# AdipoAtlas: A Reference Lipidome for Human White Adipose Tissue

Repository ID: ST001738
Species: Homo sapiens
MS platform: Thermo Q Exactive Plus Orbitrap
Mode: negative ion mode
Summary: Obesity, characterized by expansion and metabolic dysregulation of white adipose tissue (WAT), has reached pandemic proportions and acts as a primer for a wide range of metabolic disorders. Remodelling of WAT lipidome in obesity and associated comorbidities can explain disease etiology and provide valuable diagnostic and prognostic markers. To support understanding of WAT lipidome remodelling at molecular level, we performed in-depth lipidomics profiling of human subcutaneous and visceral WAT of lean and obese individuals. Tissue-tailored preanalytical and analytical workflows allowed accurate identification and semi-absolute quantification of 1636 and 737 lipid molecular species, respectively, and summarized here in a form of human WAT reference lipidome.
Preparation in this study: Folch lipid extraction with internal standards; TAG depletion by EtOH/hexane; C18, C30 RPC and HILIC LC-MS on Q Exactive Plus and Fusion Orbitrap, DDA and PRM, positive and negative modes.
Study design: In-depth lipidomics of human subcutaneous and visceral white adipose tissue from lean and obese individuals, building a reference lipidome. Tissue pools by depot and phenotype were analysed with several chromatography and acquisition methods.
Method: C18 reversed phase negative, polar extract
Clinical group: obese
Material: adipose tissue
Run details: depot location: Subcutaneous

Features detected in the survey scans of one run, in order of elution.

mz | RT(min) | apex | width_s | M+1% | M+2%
498.916 | 9.66 | 5.6e4 | 55 | - | -
376.903 | 9.66 | 5.6e4 | 72 | - | -
598.855 | 9.66 | 5.3e4 | 38 | - | -
259.934 | 9.66 | 5.2e4 | 75 | - | -
228.903 | 9.66 | 4.3e4 | 76 | - | -
588.837 | 9.66 | 4.2e4 | 40 | - | -
566.903 | 9.66 | 3.9e4 | 43 | - | -
294.953 | 9.67 | 2.4e5 | 74 | - | -
304.914 | 9.67 | 2.2e5 | 75 | - | -
442.894 | 9.67 | 1.2e5 | 73 | - | -
436.877 | 9.67 | 1.1e5 | 72 | - | -
234.761 | 9.67 | 7.6e4 | 40 | - | -
352.912 | 9.67 | 6.5e4 | 42 | - | -
468.897 | 9.67 | 6.4e4 | 74 | - | -
216.937 | 9.67 | 6.0e4 | 71 | - | -
396.891 | 9.67 | 5.8e4 | 72 | - | -
656.885 | 9.67 | 5.3e4 | 33 | - | -
402.885 | 9.67 | 4.8e4 | 46 | - | -
444.891 | 9.67 | 4.3e4 | 54 | - | -
640.839 | 9.67 | 4.0e4 | 33 | - | -
364.878 | 9.67 | 3.6e4 | 26 | - | -
430.860 | 9.67 | 3.5e4 | 31 | - | -
401.925 | 9.67 | 4.0e4 | 72 | - | -
284.925 | 9.68 | 3.7e4 | 72 | - | -
129.976 | 9.69 | 2.6e5 | 85 | - | -
379.922 | 9.69 | 5.6e4 | 74 | - | -
520.849 | 9.69 | 5.1e4 | 70 | - | -
164.927 | 9.70 | 2.7e5 | 430 | - | -
238.932 | 9.70 | 2.5e5 | 78 | - | -
327.921 | 9.70 | 4.2e4 | 73 | - | -
572.852 | 9.71 | 6.9e4 | 62 | - | -
296.890 | 9.71 | 6.1e4 | 40 | - | -
385.939 | 9.71 | 3.7e4 | 62 | - | -
226.966 | 9.72 | 4.2e5 | 76 | - | -
372.901 | 9.72 | 1.3e5 | 73 | - | -
232.915 | 9.72 | 1.3e5 | 81 | - | -
300.902 | 9.72 | 1.3e5 | 75 | - | -
578.869 | 9.72 | 5.3e4 | 63 | - | -
170.833 | 9.72 | 4.7e4 | 34 | - | -
308.916 | 9.73 | 9.2e4 | 75 | - | -
167.837 | 9.73 | 4.8e4 | 34 | - | -
305.249 | 9.74 | 2.1e5 | 9 | - | -
239.949 | 9.75 | 4.4e4 | 33 | - | -
363.942 | 9.77 | 3.5e4 | 47 | - | -
306.252 | 9.78 | 4.5e4 | 10 | - | -
372.312 | 9.80 | 4.6e4 | 10 | 27 | -
611.279 | 9.82 | 1.1e5 | 8 | - | -
679.266 | 9.82 | 6.0e4 | 11 | 36 | -
169.833 | 9.82 | 4.1e4 | 32 | - | -
475.304 | 9.83 | 2.1e5 | 9 | 31 | -
543.292 | 9.83 | 2.0e5 | 9 | 29 | 6
407.317 | 9.84 | 7.4e5 | 9 | 28 | 4
533.263 | 9.85 | 4.6e4 | 8 | - | -
673.249 | 9.85 | 3.6e4 | 9 | 38 | -
461.222 | 9.86 | 3.8e4 | 8 | - | -
331.264 | 9.86 | 5.5e5 | 12 | 23 | -
139.040 | 9.86 | 5.0e4 | 10 | - | -
178.978 | 9.88 | 4.8e5 | 11 | - | -
421.245 | 9.92 | 1.8e5 | 12 | 27 | 9
521.141 | 9.93 | 6.1e4 | 8 | - | -
384.161 | 9.94 | 1.0e5 | 8 | 19 | -
519.143 | 9.95 | 7.2e4 | 10 | - | -
417.207 | 10.00 | 8.7e4 | 7 | - | -
369.213 | 10.00 | 7.1e4 | 8 | - | -
527.323 | 10.00 | 6.2e4 | 6 | 27 | -
573.175 | 10.00 | 6.1e4 | 8 | 31 | -
505.188 | 10.00 | 4.5e4 | 8 | - | -
527.182 | 10.00 | 4.3e4 | 8 | - | -
467.338 | 10.01 | 1.9e5 | 8 | 31 | -
355.158 | 10.01 | 9.4e4 | 8 | - | -
657.141 | 10.01 | 5.8e4 | 10 | - | -
442.166 | 10.02 | 4.0e4 | 8 | - | -
385.191 | 10.03 | 1.5e5 | 8 | - | -
453.178 | 10.03 | 1.5e5 | 8 | 21 | -
389.212 | 10.03 | 1.4e5 | 6 | - | -
594.396 | 10.03 | 1.3e5 | 6 | 45 | -
521.166 | 10.03 | 1.2e5 | 9 | - | -
323.220 | 10.03 | 8.9e4 | 8 | 22 | -
374.132 | 10.03 | 8.2e4 | 8 | - | -
391.208 | 10.03 | 5.5e4 | 7 | - | -
459.195 | 10.03 | 4.3e4 | 7 | - | -
725.128 | 10.03 | 4.0e4 | 10 | - | -
595.170 | 10.03 | 3.8e4 | 7 | - | -
437.240 | 10.04 | 2.2e5 | 9 | - | -
294.953 | 10.04 | 1.2e5 | 21 | - | -
589.153 | 10.04 | 1.2e5 | 9 | - | -
437.201 | 10.04 | 1.1e5 | 8 | 23 | -
403.163 | 10.04 | 4.2e4 | 8 | - | -
515.149 | 10.04 | 3.6e4 | 6 | - | -
255.233 | 10.06 | 9.7e5 | 11 | - | -
301.238 | 10.06 | 5.1e4 | 10 | - | -
313.078 | 10.07 | 6.5e4 | 8 | - | -
438.243 | 10.07 | 4.9e4 | 10 | - | -
256.236 | 10.09 | 1.6e5 | 12 | - | -
128.959 | 10.09 | 4.6e4 | 24 | - | -
146.961 | 10.11 | 2.2e5 | 892 | - | -
100.905 | 10.11 | 1.9e5 | 194 | - | -
108.935 | 10.11 | 1.8e5 | 410 | - | -
620.411 | 10.11 | 6.7e4 | 5 | - | -
602.373 | 10.11 | 3.9e5 | 7 | 32 | -
